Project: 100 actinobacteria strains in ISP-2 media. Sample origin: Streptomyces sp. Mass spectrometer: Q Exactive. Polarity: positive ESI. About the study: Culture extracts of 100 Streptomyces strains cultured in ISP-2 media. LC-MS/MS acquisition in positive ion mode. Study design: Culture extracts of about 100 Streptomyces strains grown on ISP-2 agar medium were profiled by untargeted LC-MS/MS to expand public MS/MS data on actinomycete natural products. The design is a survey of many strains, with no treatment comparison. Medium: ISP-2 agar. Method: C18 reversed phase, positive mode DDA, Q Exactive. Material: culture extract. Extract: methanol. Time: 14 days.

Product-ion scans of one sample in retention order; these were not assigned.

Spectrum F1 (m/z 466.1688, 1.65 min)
mz = [448.1576,370.1801,336.1052,261.1271,188.0379,149.0746,131.0639]
rel = [6,3,9,31,44,100,4]

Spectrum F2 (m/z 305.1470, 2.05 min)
mz = [305.1487,288.1346,287.1393,262.1554,259.1562,259.1446,208.0971,158.0926,154.0501,112.0759]
rel = [31,5,5,13,3,10,16,3,3,100]

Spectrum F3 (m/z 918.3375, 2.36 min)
mz = [512.1672,493.1940,465.1991,426.1514,395.1287,394.1253,378.1668,293.1136,279.0980,265.1188,251.1031,245.0773,187.1080,136.0759]
rel = [6,14,10,7,7,100,6,29,33,16,25,9,8,19]

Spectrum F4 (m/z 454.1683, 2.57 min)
mz = [392.1678,341.0937,336.1415,324.1051,281.1185,280.1152,251.0886,224.0889,209.0780,203.0851,175.0539,147.0589,132.0479,118.0322]
rel = [37,9,6,21,6,100,16,8,17,5,6,75,55,8]

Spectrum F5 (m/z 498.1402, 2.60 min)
mz = [481.1329,480.1300,369.0800,368.0773,267.0294,261.1272,235.0573,233.0417,220.0100,158.0273,156.0116,149.0746,134.0272,131.0640]
rel = [8,51,7,82,6,29,37,21,18,20,87,100,60,5]

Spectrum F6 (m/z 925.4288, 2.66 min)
mz = [540.2493,539.2467,522.2199,482.2254,464.2150,354.1666,315.1303,298.1039,288.1195,258.1091,240.0983,225.1236,186.0876,155.0815]
rel = [12,100,6,16,6,10,10,12,31,9,12,6,4,5]

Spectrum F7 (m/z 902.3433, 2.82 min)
mz = [496.1722,477.1990,449.2039,379.1335,378.1303,360.1197,293.1136,265.1187,263.1029,245.0774,235.1445,235.1081,187.1081,136.0759]
rel = [6,13,12,7,100,7,28,15,29,9,6,20,9,14]

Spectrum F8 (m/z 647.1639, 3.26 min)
mz = [629.1543,517.1000,511.1245,493.1145,475.1035,382.0649,381.0616,363.0510,345.0406,304.0315,286.0208,261.1274,232.9940,149.0747]
rel = [10,31,10,23,9,9,100,30,33,34,20,12,10,13]

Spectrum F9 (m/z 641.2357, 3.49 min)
mz = [623.2251,512.1743,511.1719,494.1646,493.1615,382.1117,381.1089,364.0825,363.1046,304.0790,261.1269,233.0416,156.0116,149.0746]
rel = [15,4,38,3,24,9,100,16,9,3,5,8,12,16]

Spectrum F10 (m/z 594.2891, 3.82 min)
mz = [594.2892,493.2414,473.2690,459.2533,441.2426,404.1931,386.1826,372.2210,370.2054,342.2104,324.1999,315.1455,171.0808,102.0552]
rel = [38,24,100,97,77,32,21,45,48,19,20,25,30,41]

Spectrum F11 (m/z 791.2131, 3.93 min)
mz = [451.0825,450.0797,423.0873,422.0847,349.0859,340.0502,339.0474,307.0753,305.0802,305.0594,289.0645,273.1086,162.0765,126.0552]
rel = [7,55,11,100,10,6,68,31,9,32,6,20,16,31]

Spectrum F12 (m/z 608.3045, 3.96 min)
mz = [608.3044,519.2565,508.2597,507.2566,474.2725,473.2694,455.2583,436.2194,418.2088,384.2210,372.2211,354.2104,338.2154,283.1732]
rel = [72,16,15,82,19,100,14,16,11,22,43,17,13,7]

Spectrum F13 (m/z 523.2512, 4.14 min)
mz = [523.2523,434.2036,422.2041,403.2356,402.2316,388.2159,384.2204,370.2052,342.2103,338.2158,324.1997,299.1681,281.1573,102.0551]
rel = [21,12,12,11,100,86,20,54,20,10,21,40,35,72]

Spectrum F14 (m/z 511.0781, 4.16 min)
mz = [410.0307,379.0615,378.0584,360.0480,275.0490,257.0384,229.0434,134.0272]
rel = [4,9,100,4,8,11,8,16]

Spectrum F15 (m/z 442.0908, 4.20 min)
mz = [309.0687,308.0786,307.0753,291.0583,290.0680,289.0646,263.0646,262.0733,261.0698,191.0536,190.0502,136.0231,135.0306,134.0272]
rel = [45,100,90,8,17,16,12,26,26,4,10,16,10,52]

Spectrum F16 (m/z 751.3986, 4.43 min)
mz = [734.3963,733.3881,622.3391,621.3361,550.2983,532.2883,520.2894,486.3002,473.2691]
rel = [3,16,19,100,3,5,5,9,8]

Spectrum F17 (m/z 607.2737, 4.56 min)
mz = [607.2725,518.2249,506.2248,488.2144,473.2691,384.2205,372.2209,354.2104,338.2146,337.1838,309.1890,283.1730,265.1623,136.0429]
rel = [100,30,47,21,32,19,50,59,15,18,20,95,30,20]

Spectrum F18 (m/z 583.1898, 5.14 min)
mz = [566.1826,565.1796,454.1300,453.1268,436.1002,424.1000,382.0897,305.0596,293.0989,236.0889,219.0625,181.0466,147.0589,118.0323]
rel = [7,42,14,100,8,9,8,38,6,12,17,79,45,9]

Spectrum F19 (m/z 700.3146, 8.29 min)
mz = [700.3154,660.2919,659.2887]
rel = [14,21,100]

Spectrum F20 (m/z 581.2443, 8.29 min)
mz = [581.2440,526.1849,525.1810,525.1406,469.1184,393.0873,337.0245,295.1103,239.0471,123.0807,123.0418]
rel = [64,19,100,3,29,22,22,4,4,4,6]

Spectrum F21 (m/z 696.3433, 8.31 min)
mz = [638.3104,637.3068,582.2474,581.2441,526.1840,525.1812,393.0869]
rel = [6,28,15,100,4,29,3]

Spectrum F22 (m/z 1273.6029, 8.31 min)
mz = [638.3098,637.3066,582.2467,581.2439,525.1809]
rel = [4,31,7,100,31]

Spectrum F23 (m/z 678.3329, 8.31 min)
mz = [638.3098,637.3066,582.2474,581.2440,537.4886,526.1845,525.1811,469.1183,393.0869]
rel = [4,20,19,100,6,5,40,4,5]

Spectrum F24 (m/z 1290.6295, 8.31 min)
mz = [1106.1145,917.1476,723.2215,638.3112,637.3068,582.7645,582.2487,581.2446,525.1812,428.0715,352.0417,213.8502,170.0457,123.0417]
rel = [7,5,5,12,100,5,8,81,11,5,5,5,5,6]

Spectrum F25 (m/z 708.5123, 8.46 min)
mz = [664.4592,663.4553,608.3960,607.3926,567.4964,552.3325,551.3295,496.2695,495.2670,439.2044,123.0807,123.0420]
rel = [3,16,15,64,7,18,100,9,65,4,3,6]

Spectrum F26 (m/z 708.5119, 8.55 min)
mz = [664.4572,663.4547,608.3959,607.3924,567.4990,552.3329,551.3293,496.2696,495.2666,439.2032,123.0806]
rel = [4,17,12,70,5,19,100,9,68,5,4]

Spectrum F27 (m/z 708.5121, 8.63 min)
mz = [663.4553,608.3955,607.3923,552.3328,551.3295,496.2698,495.2669,439.2047,123.0804]
rel = [13,14,58,23,100,10,67,5,4]

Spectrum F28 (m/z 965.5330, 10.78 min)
mz = [898.5487,897.5454,328.0176,308.9727,305.0015,286.9909,226.9520,158.9646]
rel = [24,83,3,13,4,100,12,3]
